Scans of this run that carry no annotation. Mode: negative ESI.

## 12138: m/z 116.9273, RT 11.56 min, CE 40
99.925|20%
100.925|4%
101.923|1%
116.928|100%

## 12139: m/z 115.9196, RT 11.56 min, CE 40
99.925|28%
100.925|1%
115.920|100%

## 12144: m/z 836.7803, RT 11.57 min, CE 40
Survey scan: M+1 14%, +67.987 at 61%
75.968|5%
118.965|4%
119.068|4%
146.960|57%
174.955|100%
218.164|19%
218.191|22%
276.923|5%
304.914|70%
345.269|4%
434.870|28%
564.830|45%
632.821|10%
825.352|4%

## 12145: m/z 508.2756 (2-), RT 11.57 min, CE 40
78.958|5%
118.965|2%
146.960|44%
152.995|8%
174.955|100%
217.623|13%
227.201|15%
267.233|14%
268.238|2%
276.918|2%
304.914|100%
372.901|11%
508.275|5%
749.324|2%

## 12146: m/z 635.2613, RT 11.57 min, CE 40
78.958|100%
136.931|10%
146.960|36%
152.995|65%
164.926|27%
171.005|42%
174.955|60%
253.216|9%
267.232|7%
294.884|23%
304.914|35%
407.219|14%
436.875|8%
635.256|24%

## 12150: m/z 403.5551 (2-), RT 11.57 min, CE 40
78.958|100%
96.968|8%
130.943|8%
134.046|40%
152.995|6%
158.925|11%
174.955|5%
211.002|6%
221.810|6%
267.233|31%
339.080|6%
382.551|7%
403.555|14%
728.150|8%

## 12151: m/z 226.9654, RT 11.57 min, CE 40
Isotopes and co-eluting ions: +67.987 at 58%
70.998|7%
86.993|12%
102.988|19%
114.988|18%
130.983|94%
131.984|2%
142.991|3%
144.998|2%
158.978|100%
159.979|2%
162.998|3%
200.209|2%
218.185|1%
218.206|17%

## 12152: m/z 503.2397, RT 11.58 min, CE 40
78.958|1%
118.965|6%
146.960|59%
160.976|2%
174.955|100%
218.153|5%
248.924|2%
267.233|12%
276.919|2%
304.914|74%
305.917|1%
434.872|26%
435.252|8%
435.873|1%

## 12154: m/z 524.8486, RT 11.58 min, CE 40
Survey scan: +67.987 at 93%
53.984|6%
78.958|22%
118.965|8%
146.939|8%
146.960|67%
152.995|28%
174.955|100%
227.202|17%
242.945|8%
267.233|15%
295.266|19%
296.267|37%
304.912|42%
320.887|30%

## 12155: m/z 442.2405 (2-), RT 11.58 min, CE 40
78.957|5%
118.965|5%
146.960|62%
147.964|20%
152.995|33%
174.955|100%
175.958|54%
176.960|4%
253.216|17%
267.232|19%
303.458|6%
304.914|50%
305.917|88%
306.914|20%

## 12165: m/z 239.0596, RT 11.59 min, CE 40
50.897|3%
74.989|9%
91.021|9%
102.956|30%
149.009|4%
173.035|3%
223.028|100%
223.751|6%
224.031|3%
233.857|3%

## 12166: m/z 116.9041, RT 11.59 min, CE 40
99.925|100%
100.925|26%

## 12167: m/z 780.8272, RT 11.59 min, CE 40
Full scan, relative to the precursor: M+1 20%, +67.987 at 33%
118.964|7%
146.867|7%
146.960|47%
157.121|6%
174.955|100%
180.850|7%
271.816|8%
304.913|56%
372.902|16%
440.889|13%
593.978|7%
602.768|7%

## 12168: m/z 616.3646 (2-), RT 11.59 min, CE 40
146.960|51%
152.995|83%
164.926|16%
174.955|100%
196.038|15%
217.664|24%
217.704|11%
267.234|18%
279.232|81%
304.912|50%
327.234|15%
434.873|34%
548.235|19%
548.855|23%

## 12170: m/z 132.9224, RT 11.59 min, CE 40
99.924|1%
100.932|5%
115.894|1%
115.920|100%
116.920|6%
117.917|6%
132.922|10%

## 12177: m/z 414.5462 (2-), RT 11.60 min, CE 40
78.958|43%
115.920|3%
120.960|17%
146.960|10%
148.956|43%
164.926|5%
174.955|12%
218.670|27%
222.924|11%
250.919|16%
278.914|100%
284.812|3%
346.904|8%
750.145|6%

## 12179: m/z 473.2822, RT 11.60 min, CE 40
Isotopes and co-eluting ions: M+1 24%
138.927|8%
146.938|5%
155.993|5%
158.045|5%
174.955|6%
200.054|4%
200.881|27%
205.159|21%
221.099|5%
224.831|11%
268.866|9%
336.856|11%
457.251|8%
473.283|100%

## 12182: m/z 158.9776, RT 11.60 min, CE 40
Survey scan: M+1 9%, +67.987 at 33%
70.998|7%
86.993|15%
99.925|6%
102.988|37%
103.989|1%
114.987|8%
115.919|4%
116.927|1%
130.959|1%
130.983|100%
131.013|1%
131.983|4%
144.998|3%
158.977|6%

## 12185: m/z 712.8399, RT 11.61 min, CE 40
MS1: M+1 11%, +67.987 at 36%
118.965|4%
146.960|47%
174.955|100%
295.265|4%
304.914|70%
310.360|3%
332.373|3%
372.902|26%
414.888|3%
440.888|14%

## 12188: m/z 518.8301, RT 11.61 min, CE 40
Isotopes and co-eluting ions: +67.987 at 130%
78.958|75%
134.046|12%
146.960|79%
152.995|42%
167.011|14%
174.955|100%
178.948|14%
253.218|47%
267.233|77%
282.251|21%
304.914|95%
387.161|15%
413.027|12%
450.269|51%

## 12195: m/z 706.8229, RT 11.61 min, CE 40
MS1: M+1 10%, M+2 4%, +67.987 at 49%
51.010|1%
118.965|4%
146.960|52%
174.955|100%
192.908|1%
219.059|7%
219.086|7%
276.920|1%
304.914|59%
434.872|69%
486.464|2%
502.860|15%
531.369|2%

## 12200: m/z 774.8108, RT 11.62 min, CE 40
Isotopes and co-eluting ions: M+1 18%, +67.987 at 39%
118.965|4%
146.960|46%
160.976|3%
174.955|100%
217.750|14%
217.777|23%
230.015|3%
304.876|6%
304.914|72%
372.898|3%
434.872|48%
502.859|24%
570.847|4%
636.674|3%

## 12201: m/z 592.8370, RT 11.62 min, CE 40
78.958|27%
146.960|17%
152.995|55%
174.955|22%
217.751|9%
217.794|3%
267.234|5%
279.197|3%
279.233|100%
280.236|14%
304.914|11%
320.888|4%
394.984|3%
415.223|11%

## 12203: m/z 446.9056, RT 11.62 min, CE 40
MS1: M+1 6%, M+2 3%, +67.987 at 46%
78.958|2%
118.965|5%
146.960|49%
160.976|2%
174.955|100%
218.805|3%
218.832|6%
242.914|1%
242.943|46%
242.972|2%
271.987|1%
310.931|6%

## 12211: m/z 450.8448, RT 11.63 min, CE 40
78.958|27%
118.965|4%
146.960|21%
150.953|4%
152.995|18%
174.955|30%
178.948|4%
196.037|6%
253.217|100%
253.248|3%
254.221|9%
281.248|10%
282.252|38%
304.914|20%

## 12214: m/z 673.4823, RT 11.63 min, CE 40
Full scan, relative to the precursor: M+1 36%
78.958|8%
110.984|5%
146.960|1%
167.010|2%
174.955|3%
217.914|4%
217.941|3%
255.233|35%
255.264|1%
267.233|100%
268.236|3%
304.913|1%
423.251|3%
673.482|15%

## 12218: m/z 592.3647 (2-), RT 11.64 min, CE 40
146.960|12%
152.995|47%
174.955|27%
218.249|13%
218.275|4%
267.233|5%
279.197|3%
279.233|100%
280.237|14%
304.915|11%
415.228|11%
461.249|5%
592.366|10%
905.500|4%

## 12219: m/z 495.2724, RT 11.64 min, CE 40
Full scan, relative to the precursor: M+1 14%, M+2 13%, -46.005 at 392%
78.958|18%
138.928|13%
146.960|13%
152.994|26%
160.975|7%
164.927|8%
166.923|21%
174.955|20%
267.233|100%
276.919|9%
290.936|12%
296.882|15%
426.843|6%
495.273|61%

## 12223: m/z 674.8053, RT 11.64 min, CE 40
78.958|15%
110.984|8%
146.960|5%
148.956|10%
167.010|5%
174.955|9%
250.920|5%
255.233|38%
256.236|29%
267.233|100%
268.236|83%
278.914|20%
424.255|4%
538.831|14%

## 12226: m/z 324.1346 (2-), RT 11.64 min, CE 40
59.099|11%
61.987|12%
78.958|23%
108.923|35%
146.960|76%
152.995|100%
165.461|12%
174.955|96%
175.959|14%
178.948|24%
218.102|79%
218.129|46%
267.233|80%
304.986|13%

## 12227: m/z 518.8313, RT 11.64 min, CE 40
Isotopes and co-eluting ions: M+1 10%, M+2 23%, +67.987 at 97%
78.958|37%
118.965|9%
134.046|11%
146.960|63%
152.995|19%
167.011|12%
174.955|98%
217.787|22%
217.814|52%
253.217|26%
267.233|31%
304.914|100%
387.163|12%
450.266|23%

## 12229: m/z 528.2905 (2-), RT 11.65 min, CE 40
78.958|21%
146.961|7%
152.995|30%
174.954|20%
218.104|41%
267.233|100%
268.236|7%
330.839|10%
361.848|5%
391.859|9%
392.898|6%
460.800|14%
528.290|20%
789.353|13%

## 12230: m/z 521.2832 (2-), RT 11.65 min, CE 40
78.958|37%
112.985|31%
115.919|24%
146.960|50%
152.995|67%
174.955|96%
217.715|79%
253.217|83%
267.233|100%
296.268|20%
304.913|76%
332.854|26%
452.862|27%
462.809|32%

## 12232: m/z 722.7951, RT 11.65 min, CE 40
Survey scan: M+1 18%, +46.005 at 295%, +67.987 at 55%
60.987|10%
146.960|55%
174.955|100%
219.037|84%
256.186|9%
304.914|85%
311.149|9%
343.063|10%
377.421|10%
434.871|22%
474.434|11%

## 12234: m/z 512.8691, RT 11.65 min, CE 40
78.958|22%
146.960|8%
150.954|6%
152.995|37%
174.955|14%
178.948|9%
218.141|9%
253.217|7%
267.233|100%
267.265|5%
268.236|12%
283.264|5%
284.268|14%
308.908|19%

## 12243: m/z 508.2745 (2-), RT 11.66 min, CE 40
78.958|7%
118.965|2%
146.960|43%
152.995|10%
174.955|98%
218.779|5%
218.805|3%
227.201|15%
267.233|18%
304.914|100%
372.900|11%
508.278|5%
749.319|3%
789.354|2%

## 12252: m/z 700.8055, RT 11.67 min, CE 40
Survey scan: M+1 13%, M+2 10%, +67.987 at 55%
118.965|5%
146.960|48%
152.995|2%
174.955|100%
219.179|12%
248.926|2%
267.234|3%
268.235|2%
295.265|2%
304.914|54%
304.954|2%
434.872|29%
448.295|2%
564.831|23%

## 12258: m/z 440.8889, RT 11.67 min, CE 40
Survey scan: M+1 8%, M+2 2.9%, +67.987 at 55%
118.965|8%
146.960|71%
160.976|3%
174.955|100%
219.961|2%
219.987|1%
248.924|1%
276.919|1%
304.914|94%
305.918|1%

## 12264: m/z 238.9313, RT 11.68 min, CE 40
74.990|10%
79.919|4%
91.021|8%
99.925|4%
102.956|28%
132.109|4%
223.028|100%

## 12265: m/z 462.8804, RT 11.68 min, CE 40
78.958|50%
102.947|39%
146.937|35%
146.960|47%
152.994|50%
174.955|100%
190.928|27%
194.836|23%
227.201|55%
242.943|65%
267.233|94%
279.235|31%
281.248|33%
295.264|96%

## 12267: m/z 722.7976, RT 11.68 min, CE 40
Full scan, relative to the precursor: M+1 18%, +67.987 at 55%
146.960|45%
174.955|100%
186.220|10%
224.835|12%
278.046|9%
291.079|9%
304.914|73%
372.899|16%
434.875|27%
649.074|11%

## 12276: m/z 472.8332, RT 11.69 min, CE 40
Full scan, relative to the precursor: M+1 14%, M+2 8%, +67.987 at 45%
78.958|26%
102.948|54%
152.994|26%
174.956|42%
179.099|26%
200.881|70%
205.160|34%
227.201|100%
268.867|27%
296.793|25%
336.858|30%
353.902|26%
358.224|26%
457.259|38%

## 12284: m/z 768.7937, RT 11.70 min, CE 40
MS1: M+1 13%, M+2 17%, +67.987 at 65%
118.965|3%
146.960|53%
152.995|2%
167.212|2%
174.955|100%
174.992|3%
290.189|3%
304.914|49%
413.024|2%
434.871|21%
564.830|34%
621.809|3%
632.837|3%

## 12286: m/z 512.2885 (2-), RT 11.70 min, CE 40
78.958|17%
146.960|8%
152.995|41%
174.955|17%
178.948|8%
219.759|22%
253.216|7%
267.233|100%
268.237|9%
283.265|5%
284.266|10%
308.905|14%
512.289|33%
757.350|10%

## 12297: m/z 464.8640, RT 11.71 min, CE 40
78.958|11%
100.932|2%
115.920|5%
130.943|3%
140.011|3%
152.996|1%
174.955|1%
196.037|5%
214.048|2%
248.901|2%
260.902|5%
267.233|100%
268.236|9%
328.888|1%

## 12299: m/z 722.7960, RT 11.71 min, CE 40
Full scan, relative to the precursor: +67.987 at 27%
78.958|10%
115.872|8%
146.960|49%
174.955|100%
220.144|38%
226.825|9%
263.038|9%
304.913|84%
434.876|29%

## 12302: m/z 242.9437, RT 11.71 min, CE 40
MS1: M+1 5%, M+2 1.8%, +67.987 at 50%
118.965|17%
146.960|75%
160.976|2%
174.955|100%

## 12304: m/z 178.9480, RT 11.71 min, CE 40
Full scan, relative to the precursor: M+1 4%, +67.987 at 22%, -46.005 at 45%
90.924|3%
92.995|1%
106.963|2%
110.974|29%
122.958|36%
150.924|1%
150.953|100%
150.990|1%
151.956|1%
164.969|6%
178.948|13%

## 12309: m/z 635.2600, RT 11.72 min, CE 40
78.958|100%
146.960|31%
152.995|68%
164.926|22%
171.006|38%
174.955|56%
223.740|13%
253.217|12%
294.884|13%
304.916|26%
306.917|11%
407.219|13%
434.873|11%
635.262|30%

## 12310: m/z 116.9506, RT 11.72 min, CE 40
99.925|100%
100.925|22%
101.922|3%
116.953|7%

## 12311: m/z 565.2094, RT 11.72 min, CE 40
78.958|6%
118.965|8%
146.960|61%
164.927|4%
167.011|4%
174.955|100%
217.850|4%
217.891|4%
268.975|5%
304.914|75%
304.954|3%
387.161|3%
434.872|33%
519.203|8%

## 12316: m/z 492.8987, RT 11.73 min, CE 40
78.958|40%
136.931|25%
146.961|28%
152.995|41%
158.978|15%
164.926|70%
174.955|59%
217.900|64%
227.201|40%
267.233|100%
288.936|53%
294.885|50%
295.265|32%
424.844|20%

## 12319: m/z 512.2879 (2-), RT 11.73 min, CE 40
78.958|17%
146.960|7%
152.995|35%
174.955|16%
178.949|8%
220.538|7%
220.563|18%
253.216|11%
267.233|100%
268.236|7%
308.905|11%
512.284|34%
603.335|10%
757.349|12%

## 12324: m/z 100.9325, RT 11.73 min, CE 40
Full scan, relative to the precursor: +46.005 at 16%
76.048|1%
86.000|5%
100.932|100%

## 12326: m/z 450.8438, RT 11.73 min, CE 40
78.958|25%
118.965|6%
146.960|44%
152.994|13%
167.012|4%
174.955|63%
178.949|4%
196.039|5%
253.217|100%
254.221|11%
281.249|7%
282.252|22%
304.914|47%
314.863|4%

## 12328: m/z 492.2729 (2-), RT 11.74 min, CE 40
78.958|16%
136.932|9%
152.995|34%
164.927|29%
174.955|24%
219.960|29%
227.202|35%
267.233|100%
288.938|21%
294.883|23%
295.264|32%
424.249|11%
424.845|13%
492.268|58%

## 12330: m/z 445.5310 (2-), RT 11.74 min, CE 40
78.958|28%
79.314|9%
110.974|21%
134.046|11%
146.960|48%
150.953|28%
174.955|100%
178.948|61%
221.182|40%
240.933|18%
308.907|78%
401.527|15%
402.030|11%
786.029|12%

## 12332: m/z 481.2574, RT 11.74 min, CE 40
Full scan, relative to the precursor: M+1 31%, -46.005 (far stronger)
78.958|14%
115.919|11%
148.956|13%
152.995|26%
174.955|12%
217.824|37%
217.851|60%
240.989|8%
253.217|100%
282.906|10%
365.955|9%
412.865|9%
467.133|12%
481.258|63%

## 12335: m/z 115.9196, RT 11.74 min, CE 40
99.925|31%
100.925|1%
115.920|100%

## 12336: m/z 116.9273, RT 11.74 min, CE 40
99.925|19%
100.925|4%
116.928|100%

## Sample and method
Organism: Edwardsiella tarda
Instrument: Agilent 6470A
Sample: medium: M9 minimal medium; strain: ATCC 15947; treatment: exogenous L-arginine; time: 5 h; material: Bacterial cells; chromatography: Normal phase; Agilent ZORBAX Eclipse Plus C18 (100 x 2.1 mm, 3.5 µm)
Dataset: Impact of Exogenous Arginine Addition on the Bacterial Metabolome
